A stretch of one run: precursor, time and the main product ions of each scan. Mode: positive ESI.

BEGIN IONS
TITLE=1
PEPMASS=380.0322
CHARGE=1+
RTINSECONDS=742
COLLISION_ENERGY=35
311.953 100
END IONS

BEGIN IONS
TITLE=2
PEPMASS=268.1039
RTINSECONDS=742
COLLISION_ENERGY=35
136.109 100
END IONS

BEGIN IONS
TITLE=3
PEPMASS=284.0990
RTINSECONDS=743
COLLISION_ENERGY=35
152.044 100
END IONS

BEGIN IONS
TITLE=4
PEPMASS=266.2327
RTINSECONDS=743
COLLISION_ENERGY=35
119.150 3
166.099 10
167.081 12
173.959 7
174.900 3
175.828 2
202.061 59
202.945 5
223.040 8
236.067 3
238.062 100
244.177 4
248.233 5
249.172 6
250.973 7
257.201 6
END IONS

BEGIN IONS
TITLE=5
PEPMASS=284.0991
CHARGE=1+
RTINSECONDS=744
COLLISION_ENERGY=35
152.093 100
END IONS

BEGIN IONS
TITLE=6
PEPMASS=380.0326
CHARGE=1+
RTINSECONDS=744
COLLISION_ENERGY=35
311.968 100
END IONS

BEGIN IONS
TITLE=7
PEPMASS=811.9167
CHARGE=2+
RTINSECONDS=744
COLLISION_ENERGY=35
666.175 9
666.966 10
680.226 34
681.000 55
722.595 4
723.344 19
728.724 4
736.674 40
737.340 100
737.991 20
788.967 30
793.780 8
794.504 10
802.656 5
996.697 4
1066.603 6
1067.556 7
1164.698 8
1165.583 14
1166.482 16
1222.474 6
1223.511 10
END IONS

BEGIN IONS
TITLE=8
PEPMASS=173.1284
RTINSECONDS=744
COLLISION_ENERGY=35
96.884 4
99.118 5
100.008 4
115.143 8
116.995 22
127.056 19
128.114 5
129.062 5
130.122 9
131.075 19
132.080 100
143.013 2
145.173 19
149.969 2
152.077 3
155.100 55
156.173 14
160.840 2
164.073 12
END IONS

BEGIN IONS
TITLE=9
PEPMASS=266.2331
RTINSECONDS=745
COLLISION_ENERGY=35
138.139 3
150.180 4
166.118 11
167.131 9
174.130 4
175.055 4
191.817 3
195.104 2
200.920 2
202.020 31
203.122 3
213.066 3
222.192 4
223.112 3
230.165 2
236.085 3
237.993 100
239.040 3
248.189 9
249.152 5
250.837 6
END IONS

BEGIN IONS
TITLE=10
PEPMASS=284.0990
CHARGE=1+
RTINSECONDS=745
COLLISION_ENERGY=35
152.086 100
END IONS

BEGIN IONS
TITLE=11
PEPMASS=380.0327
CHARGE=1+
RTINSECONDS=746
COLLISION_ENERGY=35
311.946 100
END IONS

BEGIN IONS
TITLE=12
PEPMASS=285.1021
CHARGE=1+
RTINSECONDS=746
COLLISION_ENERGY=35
152.060 85
153.042 100
END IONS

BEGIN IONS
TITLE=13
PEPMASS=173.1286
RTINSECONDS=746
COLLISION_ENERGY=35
59.058 9
85.009 2
98.986 6
115.098 5
127.085 15
130.138 20
130.997 9
131.968 100
137.085 2
145.170 14
151.953 20
152.822 5
155.140 42
156.179 9
157.205 4
158.187 2
164.167 3
END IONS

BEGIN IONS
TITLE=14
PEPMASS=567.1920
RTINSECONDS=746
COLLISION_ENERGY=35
284.082 100
479.363 2
END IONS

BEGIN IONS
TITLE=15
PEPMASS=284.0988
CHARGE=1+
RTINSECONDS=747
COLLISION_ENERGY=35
152.027 100
END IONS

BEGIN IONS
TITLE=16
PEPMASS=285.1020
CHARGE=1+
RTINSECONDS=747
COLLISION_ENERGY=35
152.083 80
153.082 100
END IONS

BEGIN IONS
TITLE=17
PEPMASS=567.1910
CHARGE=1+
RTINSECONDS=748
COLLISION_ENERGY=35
284.092 100
END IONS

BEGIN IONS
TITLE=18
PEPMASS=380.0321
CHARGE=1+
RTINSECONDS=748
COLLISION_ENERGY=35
311.908 100
END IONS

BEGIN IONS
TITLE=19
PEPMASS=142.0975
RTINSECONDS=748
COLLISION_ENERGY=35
60.092 5
98.049 100
114.063 6
124.131 11
END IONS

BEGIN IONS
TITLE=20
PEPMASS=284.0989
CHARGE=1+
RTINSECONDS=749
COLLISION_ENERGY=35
152.057 100
END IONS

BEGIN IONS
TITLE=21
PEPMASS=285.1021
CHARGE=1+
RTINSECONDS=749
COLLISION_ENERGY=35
152.067 86
153.086 100
END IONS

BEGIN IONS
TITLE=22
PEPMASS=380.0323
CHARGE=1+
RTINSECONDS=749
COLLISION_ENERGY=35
311.940 100
END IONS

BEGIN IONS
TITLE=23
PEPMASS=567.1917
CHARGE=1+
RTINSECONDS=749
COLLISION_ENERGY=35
284.097 100
394.236 2
434.041 3
472.300 2
544.506 3
548.979 7
549.905 2
END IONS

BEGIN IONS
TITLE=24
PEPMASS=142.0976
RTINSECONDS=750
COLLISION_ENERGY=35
60.055 4
98.086 100
113.980 5
124.102 9
END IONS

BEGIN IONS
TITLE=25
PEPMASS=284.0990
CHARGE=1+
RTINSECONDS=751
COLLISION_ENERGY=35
152.047 100
END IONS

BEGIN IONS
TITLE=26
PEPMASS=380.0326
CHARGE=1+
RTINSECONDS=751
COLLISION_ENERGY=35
311.961 100
END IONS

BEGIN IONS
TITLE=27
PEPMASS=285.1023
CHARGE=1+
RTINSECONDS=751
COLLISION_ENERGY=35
152.118 82
153.077 100
END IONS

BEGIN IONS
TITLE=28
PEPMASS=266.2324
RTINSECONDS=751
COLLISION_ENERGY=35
119.108 2
138.095 2
166.070 15
166.970 11
174.006 7
175.172 4
194.856 6
202.078 47
203.170 3
220.156 5
221.090 3
223.178 2
237.955 100
239.058 7
243.879 2
246.073 4
249.170 6
250.133 3
251.019 7
257.118 4
259.775 3
END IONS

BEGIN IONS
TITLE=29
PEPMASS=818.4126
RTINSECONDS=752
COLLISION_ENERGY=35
308.153 2
415.264 3
472.102 7
571.146 4
642.312 3
665.994 15
680.039 46
687.957 7
722.281 6
722.902 5
727.658 2
735.282 2
736.308 45
737.015 21
744.467 14
777.762 30
778.392 17
786.595 100
800.984 9
801.660 7
808.423 4
809.473 3
END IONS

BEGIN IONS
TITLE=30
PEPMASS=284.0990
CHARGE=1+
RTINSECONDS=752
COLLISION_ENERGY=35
152.063 100
END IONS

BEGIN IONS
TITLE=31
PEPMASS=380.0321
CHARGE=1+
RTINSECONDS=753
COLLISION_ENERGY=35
311.933 100
END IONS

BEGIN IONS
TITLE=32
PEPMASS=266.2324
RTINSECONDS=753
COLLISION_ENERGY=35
119.158 2
165.999 15
167.139 9
174.044 6
175.007 8
192.051 5
193.120 2
195.129 4
201.982 49
202.928 5
221.219 6
222.026 3
223.044 6
224.901 2
238.080 100
239.096 3
251.056 10
256.875 2
END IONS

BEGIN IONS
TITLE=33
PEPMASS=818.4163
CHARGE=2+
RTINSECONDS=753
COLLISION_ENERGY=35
472.208 11
665.757 13
666.414 7
679.819 42
680.495 16
687.872 7
722.394 9
736.251 54
736.890 31
744.226 10
777.757 38
778.432 17
786.610 100
801.037 17
994.311 11
1065.449 18
1066.400 9
1164.481 42
1165.560 19
1221.420 19
1222.605 6
1358.533 12
END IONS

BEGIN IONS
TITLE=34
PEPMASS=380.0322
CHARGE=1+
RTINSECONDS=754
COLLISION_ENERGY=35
311.937 100
END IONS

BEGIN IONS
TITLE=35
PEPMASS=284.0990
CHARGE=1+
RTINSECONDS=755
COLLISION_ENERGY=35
152.073 100
END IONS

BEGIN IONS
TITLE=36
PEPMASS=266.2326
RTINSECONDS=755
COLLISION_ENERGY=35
166.076 15
167.012 7
174.133 7
175.068 4
192.043 2
192.970 3
195.199 3
202.001 55
202.946 3
222.065 2
223.033 3
236.263 3
238.003 100
249.134 6
251.012 5
257.085 8
END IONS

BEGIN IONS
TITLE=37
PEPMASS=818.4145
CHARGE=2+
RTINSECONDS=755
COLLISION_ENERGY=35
472.339 7
665.797 8
679.753 28
680.373 17
687.789 6
722.582 9
736.270 41
736.945 24
744.405 13
777.764 39
778.531 18
786.565 100
801.113 17
994.351 9
1065.433 15
1066.582 8
1136.463 5
1164.586 39
1165.635 21
1221.528 14
1222.549 8
1358.522 5
END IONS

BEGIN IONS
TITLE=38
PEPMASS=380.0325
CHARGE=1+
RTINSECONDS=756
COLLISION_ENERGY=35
311.955 100
END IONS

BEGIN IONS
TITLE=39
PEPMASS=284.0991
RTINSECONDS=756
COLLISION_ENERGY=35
152.067 100
END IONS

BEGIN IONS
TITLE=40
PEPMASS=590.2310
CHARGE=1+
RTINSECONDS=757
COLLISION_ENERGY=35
245.136 100
346.193 3
356.257 6
374.068 17
443.218 2
572.236 7
END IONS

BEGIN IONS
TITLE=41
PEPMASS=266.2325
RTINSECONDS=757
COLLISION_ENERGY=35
119.015 4
166.074 11
167.018 10
174.198 11
175.054 3
192.165 2
201.998 62
203.059 3
220.840 2
222.159 2
222.985 5
230.207 3
238.010 100
248.185 10
249.078 12
249.992 3
251.147 8
260.310 3
END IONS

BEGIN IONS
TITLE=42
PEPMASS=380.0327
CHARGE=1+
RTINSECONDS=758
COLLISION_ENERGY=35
311.965 100
END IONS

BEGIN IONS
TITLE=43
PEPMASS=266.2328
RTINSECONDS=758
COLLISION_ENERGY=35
100.137 3
138.146 3
166.088 17
167.207 14
174.004 6
193.092 2
195.056 4
196.135 2
202.047 49
203.148 4
221.191 3
223.262 4
225.032 4
230.123 3
237.983 100
238.862 7
248.130 10
249.134 10
251.160 8
257.273 7
END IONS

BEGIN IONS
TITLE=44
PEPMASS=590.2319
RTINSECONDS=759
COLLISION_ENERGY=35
245.159 100
346.070 2
356.137 7
374.121 13
443.115 3
572.263 7
END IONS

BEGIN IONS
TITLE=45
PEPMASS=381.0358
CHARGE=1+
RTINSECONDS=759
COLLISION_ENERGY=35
311.991 29
312.968 100
END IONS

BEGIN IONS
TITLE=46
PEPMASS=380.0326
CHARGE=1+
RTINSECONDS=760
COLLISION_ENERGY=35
311.963 100
END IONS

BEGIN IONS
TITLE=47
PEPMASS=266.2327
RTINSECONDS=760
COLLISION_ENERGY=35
119.047 4
138.101 4
166.058 13
167.113 7
174.073 8
179.960 3
195.208 2
202.058 42
202.997 2
210.061 2
219.944 2
222.222 2
223.122 6
225.223 5
236.229 3
238.004 100
239.022 2
245.729 2
248.172 11
249.017 8
251.151 8
257.221 4
END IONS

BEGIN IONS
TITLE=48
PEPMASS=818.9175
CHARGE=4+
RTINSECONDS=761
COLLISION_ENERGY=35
472.230 10
666.024 15
680.265 43
688.107 7
722.279 6
736.293 44
737.037 23
744.457 10
777.776 29
778.421 24
786.579 100
787.441 15
800.763 10
801.576 11
994.414 8
1065.410 14
1066.488 9
1164.490 40
1165.508 16
1221.534 11
1222.511 7
1358.563 9
END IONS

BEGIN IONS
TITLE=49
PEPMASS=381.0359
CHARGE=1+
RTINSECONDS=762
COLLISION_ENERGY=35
311.932 32
312.965 100
END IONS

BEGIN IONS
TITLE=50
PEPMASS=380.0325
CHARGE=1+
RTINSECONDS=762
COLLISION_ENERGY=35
311.909 100
END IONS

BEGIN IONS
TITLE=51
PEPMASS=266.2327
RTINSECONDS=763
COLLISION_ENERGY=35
137.988 4
166.024 7
167.075 5
174.122 7
177.057 4
180.225 2
195.235 3
202.083 59
211.786 2
220.078 2
222.078 2
230.009 2
238.061 100
239.025 5
248.060 10
249.051 6
250.262 3
251.050 3
257.158 4
END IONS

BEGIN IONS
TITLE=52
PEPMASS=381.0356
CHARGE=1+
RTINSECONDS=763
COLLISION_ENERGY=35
312.017 36
312.999 100
END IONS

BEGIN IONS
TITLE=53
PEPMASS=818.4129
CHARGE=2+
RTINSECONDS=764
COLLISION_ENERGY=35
472.313 8
666.057 21
680.037 57
687.654 6
722.637 8
727.714 7
736.074 14
736.687 50
744.197 10
744.923 9
778.102 54
786.598 100
800.728 10
801.410 8
808.413 8
994.381 11
1065.426 20
1066.575 7
1164.441 41
1165.493 19
1221.439 15
1222.450 9
END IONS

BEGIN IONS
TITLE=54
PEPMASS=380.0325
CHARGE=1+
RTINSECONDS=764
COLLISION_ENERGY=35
311.893 100
END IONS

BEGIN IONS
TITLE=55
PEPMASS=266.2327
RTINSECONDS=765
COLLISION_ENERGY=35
119.039 6
120.071 2
138.081 3
166.112 13
166.983 5
174.012 8
191.172 2
192.052 4
192.947 4
194.937 10
202.022 67
203.039 3
222.185 4
223.092 8
225.097 4
238.009 100
239.021 6
248.052 14
249.096 4
250.961 6
END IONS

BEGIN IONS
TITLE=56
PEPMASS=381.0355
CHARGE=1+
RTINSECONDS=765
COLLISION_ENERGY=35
312.033 39
313.045 100
END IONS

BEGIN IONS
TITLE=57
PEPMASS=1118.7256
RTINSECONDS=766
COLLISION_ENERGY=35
500.889 100
663.002 50
1090.837 32
1100.702 19
END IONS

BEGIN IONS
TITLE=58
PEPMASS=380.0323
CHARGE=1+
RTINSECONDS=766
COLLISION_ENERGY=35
311.967 100
END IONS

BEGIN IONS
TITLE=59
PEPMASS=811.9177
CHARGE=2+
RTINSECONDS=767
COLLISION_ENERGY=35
666.316 9
667.051 8
680.274 23
680.988 39
722.882 9
723.544 12
728.383 7
736.626 27
737.554 100
789.004 26
793.809 6
794.496 9
802.559 7
995.492 2
1066.488 5
1067.438 7
1164.541 6
1165.721 13
1166.583 13
1167.620 4
1222.616 5
1223.554 5
END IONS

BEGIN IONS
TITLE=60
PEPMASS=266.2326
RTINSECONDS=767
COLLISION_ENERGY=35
119.150 6
136.086 6
138.027 5
166.181 13
167.107 5
168.020 2
174.075 6
175.187 4
195.012 6
202.047 82
203.067 4
220.179 2
220.972 6
222.030 2
222.941 4
225.147 4
230.027 6
237.911 100
238.889 4
248.165 13
249.137 7
251.019 8
END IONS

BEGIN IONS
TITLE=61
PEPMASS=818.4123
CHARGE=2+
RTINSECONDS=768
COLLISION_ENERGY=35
472.243 8
665.962 17
679.733 28
680.357 16
687.873 8
722.342 10
736.245 34
736.960 23
744.281 10
745.008 7
777.760 25
778.503 20
786.571 100
800.741 7
801.414 11
994.390 9
1065.478 14
1164.543 34
1165.531 13
1221.439 12
1222.555 7
1358.438 7
END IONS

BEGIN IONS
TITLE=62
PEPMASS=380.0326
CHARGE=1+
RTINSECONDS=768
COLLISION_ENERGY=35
311.974 100
END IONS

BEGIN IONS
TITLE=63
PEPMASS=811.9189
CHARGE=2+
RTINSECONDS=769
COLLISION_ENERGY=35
666.662 11
667.393 3
680.207 17
680.965 37
722.854 3
723.619 11
728.337 3
729.012 2
737.175 100
737.982 16
788.861 16
789.561 4
794.190 8
1065.487 3
1066.492 2
1067.466 5
1164.514 4
1165.524 9
1166.483 13
1167.580 3
1222.565 4
1223.551 4
END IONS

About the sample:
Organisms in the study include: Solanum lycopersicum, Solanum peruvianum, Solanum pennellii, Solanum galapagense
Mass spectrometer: LTQ-FT (Thermo Fisher Scientific)
Sample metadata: tissue: fruit; cultivar: Furikoma; organism: Solanum lycopersicum
Dataset: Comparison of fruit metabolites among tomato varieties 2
